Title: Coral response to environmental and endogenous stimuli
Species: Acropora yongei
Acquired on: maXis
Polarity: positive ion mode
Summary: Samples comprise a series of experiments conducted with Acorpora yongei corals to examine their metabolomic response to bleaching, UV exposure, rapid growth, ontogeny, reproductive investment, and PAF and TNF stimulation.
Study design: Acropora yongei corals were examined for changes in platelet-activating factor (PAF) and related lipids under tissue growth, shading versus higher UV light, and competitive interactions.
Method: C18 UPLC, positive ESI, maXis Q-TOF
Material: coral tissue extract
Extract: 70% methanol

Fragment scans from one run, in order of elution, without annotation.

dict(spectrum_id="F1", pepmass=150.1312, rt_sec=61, mz=[148.116, 136.975, 136.107, 135.942, 135.105, 134.942, 134.098, 120.082, 117.074, 116.924, 115.055, 105.028, 104.942, 103.053], relInt=[18, 15, 23, 12, 100, 14, 69, 21, 12, 10, 12, 10, 13, 13])

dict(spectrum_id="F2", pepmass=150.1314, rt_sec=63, mz=[148.111, 136.108, 135.980, 135.104, 134.943, 134.098, 133.899, 121.088, 120.082, 118.964, 117.072, 116.927, 106.069, 91.060], relInt=[6, 10, 17, 100, 10, 41, 8, 10, 36, 10, 11, 16, 7, 11])

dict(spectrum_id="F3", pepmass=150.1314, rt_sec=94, mz=[150.130, 136.106, 135.986, 135.104, 134.097, 124.972, 122.093, 122.018, 120.078, 116.930, 104.010, 94.079, 94.062, 80.993], relInt=[36, 10, 10, 100, 69, 16, 9, 12, 18, 13, 10, 13, 13, 13])

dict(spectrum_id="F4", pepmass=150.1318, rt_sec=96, mz=[150.129, 136.113, 135.104, 134.131, 134.096, 122.088, 120.080, 110.974, 107.082, 100.958, 92.008, 91.056], relInt=[32, 9, 100, 6, 71, 8, 40, 13, 10, 8, 8, 12])

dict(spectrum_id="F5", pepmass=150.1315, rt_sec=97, mz=[138.950, 136.111, 135.104, 134.094, 132.077, 121.085, 120.085, 119.064, 116.931, 115.055, 110.976, 108.081, 107.088, 106.065], relInt=[9, 24, 100, 35, 10, 11, 11, 12, 8, 18, 10, 14, 8, 9])

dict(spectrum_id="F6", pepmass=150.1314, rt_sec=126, mz=[150.129, 148.112, 137.117, 136.975, 136.107, 135.105, 134.096, 120.079, 118.067, 117.070, 115.048, 108.079, 107.084, 91.054], relInt=[11, 15, 18, 12, 14, 100, 62, 43, 13, 14, 15, 14, 12, 12])

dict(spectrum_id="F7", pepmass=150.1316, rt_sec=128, mz=[150.129, 136.107, 135.104, 134.958, 134.097, 121.088, 120.082, 119.070, 116.932, 108.083, 107.049, 104.013, 88.952], relInt=[23, 19, 100, 9, 72, 11, 13, 5, 7, 13, 11, 9, 14])

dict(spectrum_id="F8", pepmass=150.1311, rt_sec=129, mz=[150.128, 136.106, 135.105, 134.939, 134.097, 133.890, 120.083, 116.932, 112.932, 106.036, 105.073, 103.057, 95.070, 92.065], relInt=[56, 23, 100, 4, 57, 9, 16, 12, 16, 12, 10, 25, 15, 13])

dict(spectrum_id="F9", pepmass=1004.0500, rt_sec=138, mz=[945.836, 945.775, 944.984, 944.245, 944.102, 943.992, 931.289, 930.360, 818.605, 701.714, 681.325, 651.773, 386.141, 107.967], relInt=[7, 9, 17, 7, 14, 100, 7, 8, 12, 13, 12, 12, 7, 13])

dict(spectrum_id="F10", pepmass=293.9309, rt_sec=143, mz=[288.905, 260.901, 246.911, 221.927, 218.887, 215.879, 210.890, 186.936, 184.945, 171.973, 135.935, 134.942, 116.934, 101.943], relInt=[20, 23, 19, 18, 18, 18, 19, 18, 19, 18, 20, 100, 21, 17])

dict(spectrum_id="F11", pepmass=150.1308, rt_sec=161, mz=[136.106, 135.104, 134.097, 120.081, 107.076, 106.063, 104.049, 93.082], relInt=[15, 100, 73, 28, 7, 7, 7, 6])

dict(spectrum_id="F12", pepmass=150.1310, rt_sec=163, mz=[150.131, 138.947, 136.105, 135.105, 134.943, 134.097, 120.081, 119.078, 117.059, 103.055], relInt=[10, 5, 13, 100, 6, 26, 29, 9, 7, 8])

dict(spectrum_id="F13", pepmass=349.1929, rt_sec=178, mz=[321.888, 285.889, 281.888, 269.998, 269.919, 262.909, 244.057, 243.053, 231.909, 224.898, 179.966, 172.945, 163.076, 113.057], relInt=[64, 73, 51, 55, 100, 53, 59, 50, 52, 67, 59, 57, 54, 70])

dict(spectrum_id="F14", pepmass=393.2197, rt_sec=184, mz=[374.860, 360.395, 346.392, 306.122, 290.840, 289.355, 271.921, 229.021, 194.908, 175.077, 172.101, 165.969, 153.140, 149.031], relInt=[65, 72, 67, 71, 85, 70, 68, 73, 79, 86, 67, 79, 100, 87])

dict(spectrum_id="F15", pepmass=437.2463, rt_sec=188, mz=[351.138, 350.251, 319.884, 309.047, 301.854, 283.116, 276.078, 269.926, 251.083, 236.138, 156.033, 136.079, 120.063, 107.967], relInt=[75, 64, 100, 61, 79, 75, 70, 71, 84, 64, 73, 69, 91, 74])

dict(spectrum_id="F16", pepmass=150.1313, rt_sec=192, mz=[148.114, 137.154, 136.105, 135.105, 134.945, 134.097, 122.952, 121.088, 120.081, 119.075, 116.934, 116.058, 115.055, 106.063], relInt=[5, 6, 10, 100, 8, 62, 4, 4, 6, 6, 4, 5, 7, 6])

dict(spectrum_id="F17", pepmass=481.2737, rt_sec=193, mz=[427.694, 417.812, 403.924, 391.364, 378.882, 363.906, 356.394, 345.922, 331.811, 328.975, 291.010, 281.037, 267.938, 166.081], relInt=[77, 66, 71, 83, 78, 70, 79, 73, 88, 81, 100, 68, 83, 71])

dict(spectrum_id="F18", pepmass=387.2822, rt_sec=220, mz=[325.935, 319.867, 311.360, 293.071, 285.926, 272.890, 207.104, 206.901, 206.136, 205.132, 181.084, 178.132, 171.042, 107.082], relInt=[20, 18, 25, 19, 18, 17, 17, 20, 39, 100, 17, 26, 23, 22])

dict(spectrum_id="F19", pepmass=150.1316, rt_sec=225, mz=[150.129, 148.109, 136.107, 135.104, 134.097, 132.081, 131.172, 121.088, 120.079, 107.074, 106.066, 104.017, 102.049, 94.077], relInt=[18, 10, 17, 100, 48, 4, 4, 5, 20, 7, 7, 6, 4, 5])

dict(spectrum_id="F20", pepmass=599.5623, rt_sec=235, mz=[487.409, 476.843, 472.875, 464.465, 460.410, 452.453, 444.756, 407.901, 404.924, 376.905, 323.160, 284.098, 250.126, 141.154], relInt=[64, 91, 68, 66, 100, 71, 91, 69, 81, 69, 87, 69, 88, 95])

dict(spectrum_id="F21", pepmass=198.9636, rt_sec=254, mz=[176.979, 176.896, 174.976, 158.968, 156.962, 140.961, 139.952, 139.004, 138.952, 126.039, 122.948, 118.951, 114.049, 113.962], relInt=[25, 21, 40, 35, 100, 56, 23, 21, 34, 22, 22, 21, 20, 19])

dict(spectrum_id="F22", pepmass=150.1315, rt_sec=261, mz=[150.129, 136.107, 135.103, 134.943, 134.097, 133.915, 120.082, 109.084, 105.059, 91.051], relInt=[18, 14, 100, 4, 44, 4, 29, 4, 4, 4])

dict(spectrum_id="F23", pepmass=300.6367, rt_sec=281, mz=[254.199, 253.138, 252.116, 244.131, 235.126, 235.118, 234.106, 231.149, 226.115, 215.109, 197.112, 190.085, 158.973, 140.078], relInt=[54, 72, 43, 100, 43, 45, 79, 41, 45, 63, 45, 49, 43, 44])

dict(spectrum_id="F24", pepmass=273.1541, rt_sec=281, mz=[253.139, 244.131, 235.124, 231.142, 222.133, 198.109, 196.092, 190.090, 181.080, 145.101, 142.052, 119.086, 107.086, 105.071], relInt=[22, 100, 20, 22, 27, 16, 15, 24, 22, 20, 15, 20, 18, 23])

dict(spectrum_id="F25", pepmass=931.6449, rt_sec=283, mz=[851.511, 734.057, 467.320, 466.313, 449.307, 448.309, 431.296, 430.343, 430.297, 413.294, 412.283, 327.172, 243.175, 227.148], relInt=[14, 13, 45, 100, 24, 39, 17, 17, 40, 13, 13, 14, 15, 13])

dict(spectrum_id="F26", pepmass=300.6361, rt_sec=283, mz=[273.956, 264.134, 262.143, 254.139, 253.138, 252.122, 244.136, 239.921, 230.928, 230.125, 220.109, 189.084, 149.021, 110.105], relInt=[45, 61, 53, 52, 86, 56, 100, 52, 61, 47, 56, 61, 54, 47])

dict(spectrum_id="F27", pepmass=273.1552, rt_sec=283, mz=[253.137, 244.133, 231.143, 223.162, 217.110, 213.135, 212.936, 208.099, 203.089, 201.093, 173.089, 161.130, 109.068, 107.086], relInt=[85, 100, 33, 33, 62, 36, 59, 39, 40, 38, 40, 60, 37, 57])

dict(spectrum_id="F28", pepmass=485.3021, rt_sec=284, mz=[483.245, 481.924, 430.281, 413.279, 412.288, 398.181, 392.664, 384.883, 370.883, 369.072, 336.128, 237.109, 203.103, 189.043], relInt=[64, 74, 65, 100, 67, 64, 81, 65, 68, 75, 63, 63, 65, 66])

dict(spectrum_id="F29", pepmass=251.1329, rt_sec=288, mz=[234.939, 227.044, 210.154, 200.947, 198.935, 198.915, 168.997, 158.928, 149.057, 134.979, 122.031, 121.028, 115.959, 96.995], relInt=[16, 18, 18, 21, 38, 16, 16, 29, 40, 20, 42, 100, 16, 16])

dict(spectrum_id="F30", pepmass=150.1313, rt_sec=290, mz=[150.129, 136.107, 135.104, 134.940, 134.096, 121.083, 120.082, 116.933, 107.071, 106.063], relInt=[11, 12, 100, 5, 56, 6, 19, 10, 7, 7])

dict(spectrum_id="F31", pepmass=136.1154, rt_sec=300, mz=[136.113, 134.099, 133.973, 124.977, 122.075, 121.089, 116.935, 115.968, 107.071, 106.005, 101.945, 97.964, 91.060], relInt=[100, 43, 15, 63, 19, 69, 12, 18, 13, 16, 16, 24, 11])

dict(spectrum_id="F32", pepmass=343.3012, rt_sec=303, mz=[341.236, 302.889, 285.079, 250.913, 241.237, 240.233, 205.127, 187.067, 187.032, 187.004, 183.066, 121.063, 112.993, 105.071], relInt=[19, 18, 17, 19, 24, 100, 22, 23, 18, 18, 19, 16, 17, 18])

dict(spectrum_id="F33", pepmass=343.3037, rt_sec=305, mz=[323.959, 286.906, 274.916, 271.918, 256.878, 241.239, 240.232, 230.892, 206.887, 191.071, 175.939, 160.931, 152.086, 109.104], relInt=[17, 17, 18, 17, 17, 15, 100, 19, 17, 14, 14, 17, 17, 16])

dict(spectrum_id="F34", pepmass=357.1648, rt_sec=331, mz=[357.161, 315.164, 311.066, 293.055, 276.130, 237.067, 228.056, 219.057, 204.105, 195.101, 173.013, 156.036, 149.012, 131.001], relInt=[43, 47, 34, 64, 100, 37, 35, 22, 24, 30, 26, 41, 26, 41])

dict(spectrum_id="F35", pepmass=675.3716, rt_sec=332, mz=[352.257, 351.253, 333.243, 260.213, 259.205, 241.195, 191.142, 177.132, 176.153, 175.146, 163.064, 161.135, 119.085, 107.971], relInt=[32, 27, 20, 37, 100, 63, 26, 34, 28, 30, 23, 25, 27, 21])

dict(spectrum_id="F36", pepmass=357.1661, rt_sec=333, mz=[311.066, 293.056, 279.039, 276.130, 275.039, 238.069, 219.051, 199.030, 195.103, 191.020, 185.134, 147.036, 143.021, 105.070], relInt=[100, 70, 28, 90, 29, 24, 22, 44, 80, 27, 23, 39, 23, 31])

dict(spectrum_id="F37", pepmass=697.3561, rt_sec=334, mz=[655.050, 619.687, 469.299, 444.316, 425.052, 416.845, 396.848, 379.184, 312.668, 311.188, 297.108, 293.101, 281.101, 135.081], relInt=[79, 93, 73, 80, 76, 67, 76, 66, 89, 67, 100, 84, 77, 67])

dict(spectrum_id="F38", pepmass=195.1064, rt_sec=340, mz=[180.923, 178.023, 176.979, 174.974, 156.957, 152.953, 149.053, 138.950, 136.935, 122.036, 121.028, 110.976, 97.995, 95.050], relInt=[14, 10, 11, 12, 11, 14, 15, 14, 19, 25, 100, 15, 11, 48])

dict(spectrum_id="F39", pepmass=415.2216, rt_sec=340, mz=[396.860, 345.267, 171.066, 163.071, 148.119, 136.084, 135.080, 120.088, 119.086, 111.045, 107.087, 99.045, 91.073, 91.056], relInt=[7, 7, 7, 7, 7, 7, 28, 18, 100, 7, 21, 7, 7, 8])

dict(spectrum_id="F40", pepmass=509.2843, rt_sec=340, mz=[390.286, 389.814, 382.840, 329.166, 322.678, 289.223, 287.156, 259.081, 253.128, 251.084, 215.946, 195.103, 193.088, 181.089], relInt=[72, 87, 91, 77, 85, 82, 72, 100, 81, 68, 78, 76, 84, 76])

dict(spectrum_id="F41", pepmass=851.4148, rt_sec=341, mz=[693.802, 646.206, 439.196, 438.195, 437.191, 435.276, 435.195], relInt=[4, 6, 13, 21, 100, 5, 4])

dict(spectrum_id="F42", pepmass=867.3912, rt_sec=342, mz=[757.201, 752.936, 717.699, 701.714, 699.338, 577.138, 548.105, 455.163, 454.167, 453.165, 437.195, 409.188, 352.038, 246.088], relInt=[9, 10, 9, 9, 10, 10, 9, 33, 47, 100, 41, 10, 12, 14])

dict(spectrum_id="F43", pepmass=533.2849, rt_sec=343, mz=[531.296, 420.188, 414.820, 380.837, 351.034, 336.161, 290.179, 281.134, 277.174, 259.068, 237.148, 219.016, 203.054, 120.076], relInt=[100, 89, 76, 76, 81, 94, 81, 87, 84, 73, 77, 95, 86, 77])

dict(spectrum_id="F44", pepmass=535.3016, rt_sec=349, mz=[533.273, 491.355, 447.834, 423.015, 373.226, 363.178, 335.151, 321.103, 307.213, 262.942, 258.098, 158.970, 135.002, 123.042], relInt=[100, 42, 38, 48, 41, 39, 38, 44, 43, 50, 45, 40, 41, 38])

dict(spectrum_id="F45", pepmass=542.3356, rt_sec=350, mz=[493.169, 480.170, 442.979, 438.188, 411.838, 365.080, 332.842, 319.109, 258.113, 184.075, 166.030, 149.133, 105.106, 104.108], relInt=[15, 14, 15, 12, 14, 14, 14, 14, 20, 100, 14, 16, 14, 32])

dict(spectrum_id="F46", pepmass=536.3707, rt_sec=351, mz=[469.304, 455.384, 366.211, 357.202, 353.193, 345.057, 293.143, 252.154, 181.087, 178.108, 162.135, 133.103, 132.102, 104.107], relInt=[17, 17, 18, 19, 17, 17, 17, 19, 20, 26, 17, 17, 39, 100])

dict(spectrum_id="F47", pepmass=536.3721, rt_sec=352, mz=[481.230, 479.311, 439.868, 389.205, 348.236, 328.084, 283.113, 257.124, 236.153, 221.112, 193.092, 132.102, 104.107, 98.033], relInt=[40, 40, 43, 47, 48, 42, 43, 45, 53, 40, 39, 70, 100, 40])

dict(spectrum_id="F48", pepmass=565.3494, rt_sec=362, mz=[505.310, 444.882, 444.853, 414.475, 407.206, 391.308, 379.277, 329.108, 309.145, 307.118, 305.210, 199.109, 184.072, 160.084], relInt=[14, 10, 11, 11, 13, 11, 14, 10, 10, 18, 11, 11, 100, 11])

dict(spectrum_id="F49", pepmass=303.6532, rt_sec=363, mz=[262.142, 258.111, 257.217, 245.159, 233.896, 225.167, 213.235, 212.237, 202.934, 148.049, 109.103, 97.991, 95.088, 91.054], relInt=[21, 23, 24, 25, 25, 23, 22, 100, 21, 21, 26, 22, 21, 27])

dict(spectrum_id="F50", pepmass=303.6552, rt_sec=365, mz=[246.140, 240.105, 231.068, 226.019, 212.234, 187.146, 184.074, 167.037, 152.029, 149.029, 147.082, 147.050, 107.086, 104.108], relInt=[49, 53, 52, 52, 100, 56, 99, 52, 48, 58, 51, 48, 47, 100])

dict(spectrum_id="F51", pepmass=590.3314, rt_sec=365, mz=[553.364, 533.246, 532.252, 531.243, 449.208, 415.274, 393.221, 385.278, 235.093, 223.165, 157.094, 146.984, 109.109, 104.108], relInt=[13, 13, 22, 100, 14, 13, 12, 12, 12, 12, 11, 22, 12, 36])

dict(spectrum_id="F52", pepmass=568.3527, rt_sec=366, mz=[568.345, 550.331, 385.268, 186.079, 185.078, 184.074, 125.002, 105.111, 104.107], relInt=[19, 15, 5, 5, 7, 100, 6, 4, 41])

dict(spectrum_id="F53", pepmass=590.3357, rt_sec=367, mz=[532.251, 531.252, 459.517, 416.853, 364.252, 337.169, 311.111, 293.183, 209.120, 199.028, 197.059, 146.984, 107.086, 104.110], relInt=[30, 100, 17, 17, 18, 16, 18, 26, 21, 16, 16, 39, 19, 29])

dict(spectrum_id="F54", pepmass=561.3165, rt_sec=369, mz=[514.255, 466.794, 421.347, 377.195, 375.207, 375.127, 350.192, 320.184, 305.127, 284.149, 277.151, 267.174, 119.099, 104.108], relInt=[43, 53, 44, 43, 43, 47, 52, 43, 46, 46, 44, 55, 46, 100])

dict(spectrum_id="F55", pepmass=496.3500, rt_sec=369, mz=[392.215, 390.349, 363.417, 363.087, 351.228, 321.200, 320.198, 313.269, 229.124, 192.112, 185.074, 184.074, 140.142, 109.031], relInt=[8, 9, 9, 8, 9, 8, 9, 10, 8, 9, 12, 100, 8, 8])

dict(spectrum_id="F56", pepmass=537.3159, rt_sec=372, mz=[451.155, 448.838, 405.150, 365.092, 311.083, 309.173, 305.921, 293.068, 281.108, 271.131, 251.087, 250.189, 222.120, 163.074], relInt=[69, 67, 72, 73, 91, 100, 87, 71, 75, 89, 72, 65, 75, 87])

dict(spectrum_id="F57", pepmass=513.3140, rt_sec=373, mz=[454.242, 415.834, 385.305, 359.101, 339.193, 310.989, 294.893, 289.931, 249.148, 195.119, 161.093, 153.096, 137.049, 123.045], relInt=[63, 63, 72, 72, 65, 70, 64, 79, 64, 63, 68, 100, 62, 69])

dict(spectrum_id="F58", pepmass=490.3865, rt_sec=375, mz=[321.175, 313.270, 293.098, 252.147, 181.084, 178.109, 163.077, 153.055, 132.101, 109.103, 107.086, 106.116, 105.110, 104.107], relInt=[9, 9, 8, 17, 16, 29, 8, 8, 61, 8, 8, 9, 21, 100])

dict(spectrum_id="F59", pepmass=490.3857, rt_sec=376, mz=[447.270, 435.060, 413.010, 332.863, 254.145, 213.110, 201.049, 186.151, 179.109, 178.105, 133.103, 132.101, 123.042, 104.108], relInt=[15, 14, 18, 15, 14, 13, 16, 16, 22, 42, 16, 52, 14, 100])

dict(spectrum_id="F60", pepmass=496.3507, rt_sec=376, mz=[374.864, 351.187, 313.271, 275.124, 258.114, 191.145, 184.075, 178.100, 157.014, 139.009, 137.024, 124.998, 123.046, 104.108], relInt=[12, 8, 13, 8, 11, 9, 100, 8, 8, 8, 9, 16, 8, 43])

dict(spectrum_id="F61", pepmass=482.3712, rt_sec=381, mz=[404.284, 377.253, 353.193, 313.788, 301.139, 279.202, 219.102, 195.094, 190.098, 184.075, 167.063, 124.999, 105.111, 104.107], relInt=[8, 7, 7, 9, 7, 10, 8, 9, 8, 27, 8, 24, 24, 100])

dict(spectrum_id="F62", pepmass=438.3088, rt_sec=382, mz=[379.250, 364.259, 337.165, 335.224, 328.387, 327.072, 319.888, 315.118, 311.051, 284.298, 281.134, 266.284, 193.084, 167.065], relInt=[11, 10, 9, 10, 11, 12, 9, 10, 10, 22, 10, 100, 10, 10])

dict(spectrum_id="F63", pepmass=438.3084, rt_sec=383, mz=[389.186, 373.313, 364.264, 357.315, 335.187, 295.152, 291.223, 284.296, 267.290, 266.284, 190.087, 147.125, 98.985, 95.084], relInt=[10, 13, 17, 10, 11, 11, 10, 28, 13, 100, 10, 11, 23, 10])

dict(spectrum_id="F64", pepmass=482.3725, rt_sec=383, mz=[425.199, 421.228, 400.396, 385.840, 376.870, 353.204, 339.299, 326.651, 279.937, 185.079, 184.071, 167.980, 125.000, 104.106], relInt=[12, 13, 13, 14, 12, 12, 12, 15, 12, 12, 47, 14, 32, 100])

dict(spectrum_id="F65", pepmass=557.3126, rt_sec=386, mz=[555.389, 444.207, 425.081, 423.192, 314.279, 313.274, 253.078, 239.236, 191.002, 165.168, 157.174, 155.068, 137.137, 95.088], relInt=[18, 16, 16, 22, 17, 98, 17, 100, 28, 17, 24, 18, 21, 39])

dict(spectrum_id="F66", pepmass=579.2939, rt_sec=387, mz=[489.282, 396.868, 395.281, 387.884, 366.138, 354.276, 353.266, 341.045, 337.162, 293.187, 249.003, 230.990, 213.982, 169.043], relInt=[21, 17, 18, 15, 14, 29, 100, 17, 15, 15, 24, 14, 16, 15])

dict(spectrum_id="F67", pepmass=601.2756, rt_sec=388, mz=[593.122, 572.149, 419.189, 384.844, 381.443, 359.240, 330.906, 316.842, 315.921, 312.141, 307.147, 230.125, 165.060, 127.077], relInt=[79, 82, 85, 76, 94, 76, 88, 93, 100, 87, 84, 78, 81, 88])

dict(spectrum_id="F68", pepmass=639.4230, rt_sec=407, mz=[478.910, 464.800, 407.247, 335.113, 327.227, 309.887, 301.144, 299.198, 272.203, 249.163, 249.114, 226.972, 221.154, 140.147], relInt=[95, 79, 89, 79, 89, 86, 92, 82, 71, 87, 92, 90, 87, 100])

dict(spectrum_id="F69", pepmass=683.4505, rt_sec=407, mz=[519.159, 516.767, 506.889, 479.115, 469.812, 469.769, 434.816, 392.211, 371.182, 351.161, 336.132, 335.130, 310.136, 211.099], relInt=[81, 80, 88, 84, 74, 72, 87, 96, 100, 93, 72, 81, 72, 94])

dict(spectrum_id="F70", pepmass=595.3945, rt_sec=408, mz=[593.285, 549.164, 522.365, 480.235, 458.856, 417.301, 387.218, 322.860, 317.161, 284.239, 261.151, 197.073, 154.949, 135.007], relInt=[100, 86, 68, 86, 81, 90, 77, 78, 75, 81, 67, 68, 88, 84])

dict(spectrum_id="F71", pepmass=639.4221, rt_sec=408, mz=[637.524, 610.378, 599.127, 572.815, 555.196, 507.359, 484.777, 366.873, 363.868, 323.146, 275.193, 247.226, 221.157, 166.087], relInt=[73, 69, 67, 61, 65, 69, 57, 67, 71, 100, 71, 63, 92, 87])

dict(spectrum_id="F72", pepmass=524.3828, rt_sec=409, mz=[447.295, 436.261, 369.455, 369.160, 341.304, 321.203, 279.179, 257.143, 249.145, 245.181, 185.075, 184.074, 162.102, 104.108], relInt=[15, 15, 15, 15, 15, 14, 15, 19, 31, 15, 29, 100, 16, 27])

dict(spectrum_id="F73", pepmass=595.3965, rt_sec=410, mz=[593.160, 489.257, 424.166, 423.196, 421.265, 391.211, 370.871, 319.219, 289.031, 261.160, 231.113, 223.103, 207.064, 107.963], relInt=[87, 89, 83, 92, 91, 80, 94, 98, 92, 100, 87, 95, 89, 87])

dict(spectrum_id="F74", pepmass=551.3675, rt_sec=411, mz=[438.288, 380.896, 379.173, 361.008, 332.940, 331.199, 298.125, 262.926, 207.113, 200.945, 184.068, 137.098, 124.082, 123.078], relInt=[74, 79, 68, 84, 66, 62, 82, 71, 92, 100, 66, 64, 78, 82])

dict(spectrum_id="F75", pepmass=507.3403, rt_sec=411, mz=[422.230, 421.215, 397.154, 355.850, 345.915, 335.224, 329.889, 321.892, 293.242, 282.170, 222.910, 221.104, 168.936, 158.113], relInt=[68, 85, 78, 76, 100, 78, 84, 83, 70, 74, 79, 65, 66, 75])

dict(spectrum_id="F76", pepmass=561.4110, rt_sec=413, mz=[559.308, 558.329, 498.981, 489.966, 451.269, 377.184, 376.894, 335.224, 309.898, 292.230, 276.959, 220.935, 179.060, 135.002], relInt=[60, 75, 63, 54, 50, 64, 66, 53, 51, 49, 60, 100, 66, 67])

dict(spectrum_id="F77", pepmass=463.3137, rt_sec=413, mz=[427.329, 403.257, 389.265, 384.852, 361.265, 352.875, 314.141, 293.143, 292.349, 280.908, 264.950, 135.115, 121.096, 121.066], relInt=[70, 94, 87, 100, 82, 82, 70, 90, 85, 79, 82, 91, 78, 69])

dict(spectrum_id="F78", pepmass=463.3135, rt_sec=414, mz=[420.249, 419.185, 365.270, 354.822, 285.899, 259.093, 251.203, 243.116, 222.912, 219.078, 203.071, 199.098, 195.103, 121.099], relInt=[78, 78, 74, 85, 94, 77, 91, 71, 77, 79, 90, 87, 100, 75])

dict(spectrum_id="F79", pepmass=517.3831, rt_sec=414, mz=[515.262, 457.194, 404.841, 400.372, 371.255, 366.870, 343.233, 331.105, 246.029, 231.213, 133.108, 132.097, 123.117, 104.109], relInt=[35, 25, 26, 28, 27, 27, 32, 28, 28, 28, 33, 31, 29, 100])

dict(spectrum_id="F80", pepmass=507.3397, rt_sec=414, mz=[435.177, 417.300, 416.878, 410.873, 407.263, 392.042, 330.891, 314.871, 286.044, 267.034, 221.112, 195.105, 165.055, 107.967], relInt=[83, 86, 91, 100, 88, 88, 80, 72, 86, 86, 80, 98, 83, 98])

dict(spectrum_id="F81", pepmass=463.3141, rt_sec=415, mz=[409.169, 399.314, 359.312, 355.212, 347.275, 304.891, 294.321, 293.231, 281.919, 215.023, 155.016, 133.991, 111.123, 107.090], relInt=[57, 48, 70, 56, 57, 52, 100, 64, 63, 46, 49, 54, 44, 53])

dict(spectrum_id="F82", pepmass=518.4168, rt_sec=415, mz=[516.349, 515.484, 481.008, 405.278, 365.873, 361.148, 331.254, 302.893, 301.094, 241.106, 132.102, 121.097, 104.109, 103.039], relInt=[25, 23, 25, 25, 22, 25, 25, 22, 28, 28, 23, 21, 100, 22])

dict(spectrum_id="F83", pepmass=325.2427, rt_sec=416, mz=[262.927, 249.928, 245.901, 220.897, 218.102, 213.105, 210.995, 209.048, 189.038, 187.225, 186.226, 171.011, 170.094, 139.009], relInt=[82, 60, 77, 82, 87, 73, 69, 85, 100, 81, 94, 55, 79, 65])

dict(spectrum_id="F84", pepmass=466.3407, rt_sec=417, mz=[464.307, 463.308, 442.096, 401.241, 392.286, 369.673, 337.213, 327.922, 312.326, 295.328, 294.317, 203.063, 198.055, 142.024], relInt=[16, 16, 12, 17, 14, 18, 15, 11, 57, 42, 100, 11, 13, 11])

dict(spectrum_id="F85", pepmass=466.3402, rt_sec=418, mz=[464.298, 463.316, 406.307, 387.907, 327.882, 323.193, 312.327, 296.049, 294.316, 258.946, 214.221, 185.045, 181.089, 124.997], relInt=[26, 32, 19, 23, 18, 19, 38, 17, 100, 19, 19, 18, 21, 18])

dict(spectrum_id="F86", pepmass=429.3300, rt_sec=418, mz=[404.224, 403.180, 372.179, 357.112, 329.206, 313.303, 312.302, 311.295, 306.902, 298.881, 233.902, 197.929, 157.021, 132.929], relInt=[29, 31, 38, 36, 36, 28, 35, 100, 33, 45, 32, 40, 29, 28])

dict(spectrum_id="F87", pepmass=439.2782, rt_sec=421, mz=[395.197, 366.146, 353.216, 352.218, 351.214, 327.249, 325.239, 317.224, 315.123, 277.217, 266.010, 207.142, 179.030, 151.071], relInt=[21, 25, 19, 31, 100, 23, 28, 24, 25, 29, 23, 22, 20, 22])

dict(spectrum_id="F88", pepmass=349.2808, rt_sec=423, mz=[331.264, 284.876, 277.174, 246.916, 193.173, 181.146, 179.143, 176.150, 167.144, 161.133, 123.080, 109.101, 109.066, 107.086], relInt=[12, 9, 9, 9, 9, 10, 100, 10, 11, 9, 16, 10, 24, 9])

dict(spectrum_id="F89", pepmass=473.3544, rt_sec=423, mz=[435.226, 403.233, 371.865, 331.851, 300.335, 290.152, 231.110, 224.907, 209.082, 185.085, 158.960, 141.050, 133.998, 113.061], relInt=[97, 68, 81, 71, 67, 71, 100, 85, 84, 67, 68, 78, 81, 78])

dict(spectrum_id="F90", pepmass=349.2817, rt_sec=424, mz=[301.145, 293.212, 264.124, 256.221, 218.966, 195.136, 179.142, 177.126, 167.101, 139.011, 135.084, 123.079, 109.061, 107.084], relInt=[14, 38, 14, 17, 14, 15, 100, 16, 14, 13, 17, 27, 15, 16])

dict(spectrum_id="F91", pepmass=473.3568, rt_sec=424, mz=[429.189, 399.035, 371.247, 366.846, 323.207, 322.867, 321.342, 298.767, 271.078, 224.102, 223.912, 223.064, 222.936, 135.006], relInt=[72, 67, 57, 67, 63, 72, 92, 68, 100, 65, 77, 62, 71, 79])
